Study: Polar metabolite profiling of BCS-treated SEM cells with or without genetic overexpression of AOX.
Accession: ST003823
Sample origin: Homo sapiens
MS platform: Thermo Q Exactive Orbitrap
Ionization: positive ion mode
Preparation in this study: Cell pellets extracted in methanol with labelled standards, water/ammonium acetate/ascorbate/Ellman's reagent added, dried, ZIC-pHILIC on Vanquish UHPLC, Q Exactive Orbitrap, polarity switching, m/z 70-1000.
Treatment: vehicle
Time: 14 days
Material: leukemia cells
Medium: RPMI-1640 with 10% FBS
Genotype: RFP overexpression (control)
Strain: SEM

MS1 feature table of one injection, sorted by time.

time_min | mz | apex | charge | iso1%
3.44 | 214.070 | 7.8e4 | - | -
3.44 | 173.092 | 7.2e4 | - | -
3.44 | 230.247 | 6.5e4 | - | -
3.44 | 383.215 | 6.4e4 | - | -
3.44 | 279.057 | 5.6e4 | - | -
3.44 | 281.138 | 5.6e4 | - | -
3.46 | 532.013 | 2.2e5 | 1 | 33
3.46 | 139.086 | 1.1e5 | - | -
3.46 | 160.096 | 6.9e4 | - | -
3.46 | 648.457 | 6.6e4 | - | -
3.46 | 528.909 | 5.7e4 | - | -
3.46 | 125.107 | 5.4e4 | - | -
3.46 | 280.161 | 5.3e4 | - | -
3.46 | 267.194 | 4.9e4 | - | -
3.46 | 297.241 | 4.9e4 | - | -
3.46 | 186.088 | 4.4e4 | - | -
3.46 | 322.293 | 4.4e4 | - | -
3.48 | 216.133 | 5.4e5 | - | -
3.48 | 250.987 | 3.5e5 | - | -
3.48 | 905.886 | 2.7e5 | 1 | 54
3.48 | 894.843 | 2.4e5 | 1 | 41
3.48 | 347.143 | 2.4e5 | - | -
3.48 | 136.061 | 2.2e5 | - | -
3.48 | 199.107 | 1.7e5 | - | -
3.48 | 444.377 | 1.5e5 | - | -
3.48 | 137.071 | 1.4e5 | - | -
3.48 | 234.133 | 1.3e5 | - | -
3.48 | 327.046 | 1.1e5 | - | -
3.48 | 187.107 | 9.7e4 | - | -
3.48 | 548.009 | 8.6e4 | - | -
3.48 | 271.044 | 7.1e4 | - | -
3.48 | 87.044 | 6.7e4 | - | -
3.48 | 100.039 | 6.5e4 | - | -
3.48 | 384.293 | 6.5e4 | - | -
3.48 | 283.189 | 5.7e4 | - | -
3.48 | 243.054 | 5.6e4 | - | -
3.48 | 99.055 | 5.4e4 | - | -
3.48 | 227.211 | 5.0e4 | - | -
3.48 | 123.091 | 4.9e4 | - | -
3.48 | 775.630 | 4.8e4 | - | -
